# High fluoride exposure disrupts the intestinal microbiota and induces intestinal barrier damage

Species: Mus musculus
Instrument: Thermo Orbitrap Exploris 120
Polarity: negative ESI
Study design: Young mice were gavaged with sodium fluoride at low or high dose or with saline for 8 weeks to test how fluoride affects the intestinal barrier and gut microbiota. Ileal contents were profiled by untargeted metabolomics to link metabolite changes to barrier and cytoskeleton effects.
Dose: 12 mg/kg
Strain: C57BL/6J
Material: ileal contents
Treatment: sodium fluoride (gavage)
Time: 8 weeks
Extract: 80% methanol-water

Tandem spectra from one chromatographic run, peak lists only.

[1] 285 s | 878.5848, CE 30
strong (>30%): 471.311 472.314
weak (<5%): 472.247

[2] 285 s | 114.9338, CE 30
strong (>30%): 114.934
weak (<5%): 99.926 97.931

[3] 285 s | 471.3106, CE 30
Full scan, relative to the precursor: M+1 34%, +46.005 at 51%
strong (>30%): 471.310
weak (<5%): 427.324

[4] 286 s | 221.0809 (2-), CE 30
strong (>30%): 221.083 71.050 69.034 96.960
medium (5-30%): 121.029 177.092 149.097 134.037 345.209 147.008

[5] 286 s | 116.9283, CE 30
strong (>30%): 116.928
weak (<5%): 99.926 73.029

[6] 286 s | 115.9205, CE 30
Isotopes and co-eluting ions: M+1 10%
strong (>30%): 115.920
medium (5-30%): 99.926
weak (<5%): 73.029

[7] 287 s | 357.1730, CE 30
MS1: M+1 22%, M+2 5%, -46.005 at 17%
strong (>30%): 79.957 357.173
weak (<5%): 80.965

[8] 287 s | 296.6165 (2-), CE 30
strong (>30%): 296.616
weak (<5%): 96.960 496.273 497.277

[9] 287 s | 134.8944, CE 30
strong (>30%): 134.894
weak (<5%): 134.868 134.921

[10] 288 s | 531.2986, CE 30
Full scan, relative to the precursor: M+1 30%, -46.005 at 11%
strong (>30%): 531.298
weak (<5%): 59.034 59.030

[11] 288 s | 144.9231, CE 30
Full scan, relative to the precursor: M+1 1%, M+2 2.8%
strong (>30%): 100.933
weak (<5%): 144.923

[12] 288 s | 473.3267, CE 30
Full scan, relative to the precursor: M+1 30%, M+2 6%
strong (>30%): 473.326
weak (<5%): 405.263

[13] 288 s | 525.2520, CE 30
strong (>30%): 152.996 96.960 438.270
medium (5-30%): 525.248 116.928 437.267 78.959 153.999
weak (<5%): 171.006

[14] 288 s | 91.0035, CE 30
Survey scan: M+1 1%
strong (>30%): 44.998

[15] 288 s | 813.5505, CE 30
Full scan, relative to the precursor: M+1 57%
strong (>30%): 405.263
medium (5-30%): 407.278 406.267

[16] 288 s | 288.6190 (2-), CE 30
strong (>30%): 288.619
weak (<5%): 96.960 480.279 481.280

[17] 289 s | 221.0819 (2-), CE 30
strong (>30%): 221.084 96.960 345.210 71.050
medium (5-30%): 69.035 177.092 121.029 149.097 346.212 134.037

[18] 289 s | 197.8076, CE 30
strong (>30%): 197.808 162.839
medium (5-30%): 160.842

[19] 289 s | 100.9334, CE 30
strong (>30%): 100.933
weak (<5%): 73.029

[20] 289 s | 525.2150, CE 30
strong (>30%): 152.995 96.960
medium (5-30%): 437.267 438.270 78.959 116.928 153.999
weak (<5%): 171.006

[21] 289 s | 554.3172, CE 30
strong (>30%): 164.071
medium (5-30%): 518.348 509.203 147.045 124.007 406.294 370.274 418.294

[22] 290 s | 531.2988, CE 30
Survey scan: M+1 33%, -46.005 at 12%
strong (>30%): 487.305
medium (5-30%): 465.305
weak (<5%): 488.310 116.928 305.247

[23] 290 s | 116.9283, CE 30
strong (>30%): 116.928
weak (<5%): 99.926 73.029

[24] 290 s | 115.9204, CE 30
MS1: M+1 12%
strong (>30%): 115.920
medium (5-30%): 99.926
weak (<5%): 73.029

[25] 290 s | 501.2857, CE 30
strong (>30%): 439.280
medium (5-30%): 297.118 453.262

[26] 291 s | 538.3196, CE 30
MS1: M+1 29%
strong (>30%): 538.319
medium (5-30%): 148.043 152.996
weak (<5%): 493.210 451.278 446.327 490.315 102.933 78.959 437.267

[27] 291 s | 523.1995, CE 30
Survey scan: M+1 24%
strong (>30%): 152.996 116.928 437.267
medium (5-30%): 487.304 96.960 78.959 449.326 114.934
weak (<5%): 431.315 419.315

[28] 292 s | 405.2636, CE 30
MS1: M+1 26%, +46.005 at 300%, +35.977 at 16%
strong (>30%): 405.263
weak (<5%): 405.403 405.122 405.375 405.151

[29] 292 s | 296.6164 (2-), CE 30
strong (>30%): 296.616
weak (<5%): 96.960 496.273 497.277

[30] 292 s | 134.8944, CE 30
strong (>30%): 134.894
weak (<5%): 134.868 134.921

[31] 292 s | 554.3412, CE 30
strong (>30%): 164.071 124.007 509.203 165.075
medium (5-30%): 508.193 405.284 463.190 462.188 518.344 406.286

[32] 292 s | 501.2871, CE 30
strong (>30%): 439.287 297.118 457.338
medium (5-30%): 453.264

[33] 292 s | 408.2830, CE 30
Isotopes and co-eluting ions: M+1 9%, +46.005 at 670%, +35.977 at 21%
strong (>30%): 408.282
weak (<5%): 152.996

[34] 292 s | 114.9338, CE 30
strong (>30%): 114.934
weak (<5%): 99.926 97.931

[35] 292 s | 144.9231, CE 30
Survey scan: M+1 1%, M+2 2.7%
strong (>30%): 100.933
weak (<5%): 101.934

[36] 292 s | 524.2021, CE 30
strong (>30%): 152.995 437.266
medium (5-30%): 116.928 78.959 117.928
weak (<5%): 171.006 96.960

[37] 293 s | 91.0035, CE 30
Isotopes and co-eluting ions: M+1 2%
strong (>30%): 44.998

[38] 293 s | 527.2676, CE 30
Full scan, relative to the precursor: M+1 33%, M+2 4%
strong (>30%): 527.266
weak (<5%): 96.960 152.996 98.956 116.928 439.272 155.000 491.204

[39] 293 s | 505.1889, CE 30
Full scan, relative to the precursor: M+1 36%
strong (>30%): 505.189
medium (5-30%): 487.179 116.928
weak (<5%): 100.933 469.166 443.190 488.183 459.184 461.328 461.198

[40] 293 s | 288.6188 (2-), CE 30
strong (>30%): 288.619
weak (<5%): 96.960 480.279 481.279

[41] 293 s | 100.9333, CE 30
strong (>30%): 100.933
weak (<5%): 73.029

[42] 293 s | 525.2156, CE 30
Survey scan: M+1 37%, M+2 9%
strong (>30%): 116.928 152.996
medium (5-30%): 437.266 438.270 96.960 78.959
weak (<5%): 153.999 171.006 117.928

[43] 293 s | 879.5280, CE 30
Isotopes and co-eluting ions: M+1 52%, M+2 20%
strong (>30%): 471.239
medium (5-30%): 471.309
weak (<5%): 472.242

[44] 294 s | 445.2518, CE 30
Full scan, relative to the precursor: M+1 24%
strong (>30%): 407.279
medium (5-30%): 409.286 408.280
weak (<5%): 445.246 166.014 365.229 407.207

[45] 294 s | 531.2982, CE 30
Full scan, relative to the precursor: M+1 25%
strong (>30%): 531.298
weak (<5%): 59.034 80.965

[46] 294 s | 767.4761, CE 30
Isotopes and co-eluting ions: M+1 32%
strong (>30%): 359.189
weak (<5%): 360.192 277.218

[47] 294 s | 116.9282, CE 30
strong (>30%): 116.928
weak (<5%): 99.926

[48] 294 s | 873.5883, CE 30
strong (>30%): 465.308
medium (5-30%): 466.311

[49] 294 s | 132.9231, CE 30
strong (>30%): 115.920 132.923
medium (5-30%): 100.933
weak (<5%): 116.920

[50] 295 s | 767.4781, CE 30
strong (>30%): 359.189
weak (<5%): 360.194 277.216

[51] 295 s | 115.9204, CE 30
strong (>30%): 115.920
weak (<5%): 99.926

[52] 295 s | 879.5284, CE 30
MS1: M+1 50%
strong (>30%): 472.243 473.242 471.241
medium (5-30%): 472.316 473.321 471.312
weak (<5%): 474.243

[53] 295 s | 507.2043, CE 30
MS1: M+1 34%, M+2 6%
strong (>30%): 491.197 305.124 473.187
medium (5-30%): 116.928 281.248 100.933 117.928 490.198 101.934 118.925

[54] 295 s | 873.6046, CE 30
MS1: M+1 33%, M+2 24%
strong (>30%): 465.314
medium (5-30%): 466.317

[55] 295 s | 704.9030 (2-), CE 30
strong (>30%): 296.616
medium (5-30%): 297.118
weak (<5%): 295.609 296.111 297.616

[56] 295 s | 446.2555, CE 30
strong (>30%): 408.283
medium (5-30%): 407.276 124.007 446.257 73.075 213.200
weak (<5%): 167.037

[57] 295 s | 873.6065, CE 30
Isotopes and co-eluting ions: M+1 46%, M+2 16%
strong (>30%): 465.314
medium (5-30%): 466.319

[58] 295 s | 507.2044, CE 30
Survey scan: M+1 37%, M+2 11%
strong (>30%): 491.197 305.124 473.187 490.197
medium (5-30%): 116.928 281.248 100.933 117.928 472.186 447.212

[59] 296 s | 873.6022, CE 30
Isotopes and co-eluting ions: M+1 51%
strong (>30%): 465.315
medium (5-30%): 466.318

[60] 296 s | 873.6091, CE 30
strong (>30%): 465.314
medium (5-30%): 466.318
